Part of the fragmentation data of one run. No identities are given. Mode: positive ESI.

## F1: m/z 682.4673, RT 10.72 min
strong (>30%): 682.4664
medium (5-30%): 663.1182 447.2939 662.7845 679.4590 117.0943 433.2781 431.2799 505.3349
weak (<5%): 460.3048 621.4176 409.2687 389.2532 489.3219 563.3780 665.4454 175.1372 663.4551 496.3323 402.2617 491.3198 373.2409 438.2899 549.3609 678.9479 607.4028 467.3091 680.4617

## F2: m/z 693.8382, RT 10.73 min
strong (>30%): 447.2953 117.0952 389.2533 453.2958 505.3363 679.4598 424.2751 621.4186 419.2645 482.3168 511.3387 477.3046 175.1371 651.4305 438.2900 563.3780 395.2527 467.3108 593.3890 409.2686 535.3462 496.3310 540.3589 361.2215 380.2490 157.1259 233.1772 366.2333

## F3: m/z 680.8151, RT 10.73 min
strong (>30%): 677.7959 677.4594 678.1296 678.4595 117.0949 505.3363 447.2946 678.6989 678.9496 389.2531 433.2793 665.4460 175.1368 431.2821 621.4197 607.4026 563.3773 460.3035
medium (5-30%): 491.3184 549.3608 489.3239 233.1772 438.2888 467.3119 409.2696 402.2617 496.3311 115.0791

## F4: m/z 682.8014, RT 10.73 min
strong (>30%): 682.8024
medium (5-30%): 679.4599 447.2952 402.2610 460.3032 431.2822 489.3239 467.3113 433.2790 409.2676 389.2530 117.0953 505.3362 563.3786 665.4443 491.3203 438.2910 607.4016 621.4192 663.1197 380.2483 373.2393
weak (<5%): 175.1371 375.2372 549.3649 496.3327 663.4530 460.8054

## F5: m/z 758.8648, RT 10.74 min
strong (>30%): 755.8440 755.5084 117.0943 175.1367 756.1802 157.1260 756.5059 233.1781 99.0842 461.2934 737.5062 755.1720 447.2951 505.3345 621.4184 725.4645 490.3148 133.0892
medium (5-30%): 115.0795 679.4623 409.2670 563.3746 432.2743 389.2531 519.3372 548.3549 497.3206 186.1277

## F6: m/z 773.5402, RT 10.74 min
strong (>30%): 117.0952 175.1359 770.5164 770.1832 447.2935 233.1785 621.4180 737.5038 157.1265 512.3273 769.4973 389.2517 99.0855 115.0791 679.4634 505.3354 769.8495 563.3771 541.3479
medium (5-30%): 425.2640 653.4099 711.4529 133.0891 483.3059 467.3115 363.2021 570.3689 186.1285

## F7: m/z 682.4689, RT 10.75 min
strong (>30%): 682.4694
medium (5-30%): 679.4636 447.2953
weak (<5%): 621.4206 433.2800 117.0953 431.2829 505.3387 460.3042 409.2714 389.2539 489.3253 438.2919 467.3122 491.3216 665.4471 607.4046 402.2634 563.3792 518.3467 375.2380 549.3639 373.2409 175.1372 380.2497 496.3332 680.4659 157.1263

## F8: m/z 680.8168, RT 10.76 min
strong (>30%): 447.2961 117.0950 505.3379 491.3228 677.7974 433.2807 665.4481 175.1374 563.3785 621.4214 402.2623 438.2916 389.2551 489.3256 549.3632 677.4623 467.3122 409.2716 431.2837 607.4064 460.3041 375.2397 678.4561 380.2507 496.3338 678.1337 460.8075 678.9534

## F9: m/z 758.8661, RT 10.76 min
strong (>30%): 117.0953 175.1373 755.8453 755.5120 157.1265 737.5062 621.4188 755.1759 505.3366 756.1818 447.2962 389.2543 233.1796 563.3791 99.0849 548.3586 432.2745 679.4642 461.2961 490.3161 519.3386 133.0900 725.4703 115.0792 87.0484 496.3312 577.3777 467.3131

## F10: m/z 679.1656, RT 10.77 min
strong (>30%): 447.2947 433.2809 621.4219 117.0953 489.3268 665.4472 431.2839 389.2546 505.3366 460.3046 563.3801 409.2704 677.4611 607.4085 491.3226 467.3137 549.3638 438.2914 175.1374 402.2618 375.2392 518.3458 380.2492 373.2417 547.3641 496.3333 525.3559 313.2021

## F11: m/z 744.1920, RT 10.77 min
strong (>30%): 741.1719 740.8373 741.5040 117.0955 175.1370 741.8387 233.1795
medium (5-30%): 447.2964 737.5026 563.3783 740.4966 505.3362 621.4233 99.0847 157.1269 409.2689 497.3227 679.4617 389.2550 115.0796 438.2921 439.2798 449.2758 739.4867 391.2338 697.1459 709.4717 681.4428

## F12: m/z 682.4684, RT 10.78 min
strong (>30%): 682.4687
medium (5-30%): 447.2955
weak (<5%): 679.4622 621.4205 117.0953 433.2791 431.2821 460.3051 409.2704 489.3243 505.3368 389.2542 665.4478 563.3781 607.4036 491.3218 549.3635 402.2615 438.2913 467.3111 375.2381 175.1368 518.3459 380.2490 496.3329 373.2413 313.2022 547.3658

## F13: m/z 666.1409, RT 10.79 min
strong (>30%): 663.1207 662.7874 663.4556 447.2956 505.3377 621.4207 663.7902
medium (5-30%): 438.2912 563.3779 389.2546 409.2710 467.3116 117.0950 380.2505 496.3341 525.3542 175.1373 467.8115 409.7728 648.1108 313.2008 438.7932 331.2126 648.4450 371.2433 622.4231 664.1243 233.1787

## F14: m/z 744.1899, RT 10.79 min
strong (>30%): 741.1692 117.0953 740.8358 175.1367 741.5015 447.2953 679.4620 621.4213 737.5042 439.2855 563.3803 497.3221 505.3342 233.1785 740.4959 389.2528 468.3021 739.4831 467.3112 438.2910 157.1271 99.0848 681.4431 555.3674 449.2752 410.2623 741.8379 115.0794

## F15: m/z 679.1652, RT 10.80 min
strong (>30%): 447.2947 505.3367 117.0950 621.4211 665.4483 433.2792 563.3790 460.3055 431.2825 389.2539 409.2705 491.3217 402.2630 438.2921 175.1371 467.3122 489.3245 607.4058 549.3619 375.2386 496.3336 518.3472 380.2492 373.2412 547.3665 233.1785 186.1288 525.3553

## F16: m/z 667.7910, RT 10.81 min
strong (>30%): 667.7916
medium (5-30%): 447.2944 505.3358 621.4186 389.2530 438.2901 563.3766 467.3109 409.2695 496.3315 380.2482
weak (<5%): 117.0948 525.3530 175.1367 351.2279 438.7915 467.8123 496.8355 371.2422 313.2008 554.3738 648.1110 186.1280 409.7715 622.4224 380.7495 331.2105 564.3806

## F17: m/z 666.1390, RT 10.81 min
strong (>30%): 447.2947 663.1195 505.3358 621.4197 563.3762 389.2523 438.2906 467.3115 117.0950 662.7852 663.4540 409.2697 380.2484 496.3326 175.1366 467.8139 438.7920
medium (5-30%): 525.3536 496.8320 331.2110 622.4240 233.1791 371.2426 409.7717 186.1268 554.3742 663.7886 313.2022

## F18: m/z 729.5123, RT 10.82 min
strong (>30%): 726.4927 726.1597 726.8270 117.0949 175.1363 679.4596 447.2949
medium (5-30%): 446.2898 157.1263 505.3347 727.1591 621.4205 563.3784 389.2505 405.2470 417.2664 99.0845 475.3080 463.2907 695.4551 467.3130 504.3284 727.4897 233.1776 409.2693 533.3513 438.2902 682.4681

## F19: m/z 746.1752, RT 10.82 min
strong (>30%): 746.1757
medium (5-30%): 117.0947 497.3232 447.2936 526.3442 563.3785 468.3032 389.2533
weak (<5%): 439.2816 679.4603 175.1359 467.3090 505.3359 410.2575 621.4174 555.3627 737.5015 739.4833 496.3323 438.2890 381.2387 157.1259 99.0844 409.2695 380.2490 584.3844 681.4448 526.8451

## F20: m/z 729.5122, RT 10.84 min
strong (>30%): 726.4902 726.1565 117.0947 447.2925 175.1354 726.8249 679.4587 505.3338 475.3059 621.4154 157.1258 563.3762 438.2893 389.2519 417.2679 409.2677 695.4562 504.3287 99.0844 115.0796 446.2841 233.1771 533.3475 405.2452 637.4101
medium (5-30%): 463.2881 496.3290 467.3102

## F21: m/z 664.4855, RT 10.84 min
strong (>30%): 447.2934 505.3349 621.4162 563.3748 467.3094 438.2885 389.2522 409.2683 496.3306 380.2475 117.0946 175.1356 525.3507 662.7830 467.8115 313.2004 438.7910
medium (5-30%): 186.1268 371.2418 351.2269 496.8316 409.7710 622.4195 506.3375 554.3718 233.1763 331.2114 448.2968

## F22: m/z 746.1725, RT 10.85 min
strong (>30%): 746.1736
medium (5-30%): 497.3213 447.2915 468.3018 439.2792 526.3431 410.2588 117.0946 409.2687 175.1360 438.2896 679.4573 737.4987 505.3329
weak (<5%): 389.2522 555.3619 467.3099 563.3736 621.4174 380.2467 381.2365 681.4413 739.4790 496.3300 449.2713 99.0845 157.1248 391.2301

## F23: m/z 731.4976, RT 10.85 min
strong (>30%): 731.4978
medium (5-30%): 117.0943 475.3075 679.4577 447.2928 446.2867 505.3349 389.2526
weak (<5%): 621.4163 409.2682 563.3752 417.2649 175.1350 438.2882 504.3286 533.3480 695.4541 467.3094 388.2440 405.2463 496.3304 463.2882 562.3683 157.1257 446.7867 380.2481 504.8306 637.4127

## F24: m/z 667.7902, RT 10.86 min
strong (>30%): 667.7909
medium (5-30%): 447.2938 621.4180 505.3352 563.3765 438.2903 409.2683 389.2526 467.3103
weak (<5%): 496.3311 117.0948 380.2483 525.3517 175.1363 438.7905 467.8124 409.7700 186.1271 351.2278 622.4218 496.8331 371.2426 313.2005 554.3727 331.2108 380.7499 157.1077 506.3385

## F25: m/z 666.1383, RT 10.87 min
strong (>30%): 447.2946 505.3349 621.4178 563.3768 389.2524 438.2890 467.3100 409.2684 117.0948 380.2482 496.3303 175.1364 525.3524 438.7919 467.8123
medium (5-30%): 622.4235 233.1772 186.1271 409.7701 496.8326 313.2007 351.2275 331.2115 506.3389 448.2978 554.3724 564.3810 371.2419

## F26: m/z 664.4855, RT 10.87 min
strong (>30%): 447.2939 621.4185 505.3351 563.3776 389.2523 438.2897 467.3101 409.2681 496.3316 380.2477 117.0949 175.1365 525.3531 438.7920 467.8121
medium (5-30%): 331.2109 371.2436 496.8332 313.2003 554.3732 409.7706 622.4234 186.1278 233.1775 351.2276 448.2960 525.8523 564.3812

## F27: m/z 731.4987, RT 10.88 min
strong (>30%): 731.4998
medium (5-30%): 447.2938 475.3062 504.3276 446.2874 679.4641 563.3753 467.3109 505.3350 117.0949 533.3509 438.2889 417.2665 621.4203
weak (<5%): 409.2686 175.1362 405.2470 389.2519 99.0842 562.3686 388.2455 695.4565 496.3315 380.2477 525.3531 637.4147 579.3724 157.1258

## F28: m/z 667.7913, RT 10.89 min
strong (>30%): 667.7914
medium (5-30%): 447.2941 621.4188 505.3358 438.2903 467.3108 563.3777 389.2526 409.2694
weak (<5%): 380.2488 496.3327 117.0947 525.3517 438.7916 175.1366 467.8128 622.4218 351.2277 496.8331 409.7708 313.2010 554.3729 448.2977 371.2426 525.8535 331.2114 564.3799 186.1278

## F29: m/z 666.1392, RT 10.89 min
strong (>30%): 447.2943 505.3360 621.4186 563.3771 438.2897 389.2520 409.2693 467.3114 117.0947 496.3315 380.2483 175.1361 525.3522 438.7929 467.8116 622.4219
medium (5-30%): 186.1277 313.2013 331.2119 371.2422 351.2286 409.7715 496.8336 448.2978 506.3394 233.1776 564.3809 554.3730

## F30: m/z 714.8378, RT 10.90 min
strong (>30%): 711.8168 117.0952 712.1523 447.2940 505.3352 175.1364 711.4836 679.4600 389.2540 621.4193 453.2952 477.3053 511.3364 424.2760 563.3773 709.4703 419.2633 409.2689 651.4310 482.3169 467.3122 99.0846 157.1257 438.2920 395.2541 593.3875 667.4581 361.2223

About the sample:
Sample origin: Mus musculus
MS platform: impact
This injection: material: feces; time: day 17 post-infection; health: Chagas disease (infected); extract: 50% methanol; latitude and longitude as deposited: 32.84 N, 117.26 W; method: LC-MS C18 positive ESI, maXis Impact; treatment: Trypanosoma cruzi infection (CL+Luc); infection phase: post
Accession: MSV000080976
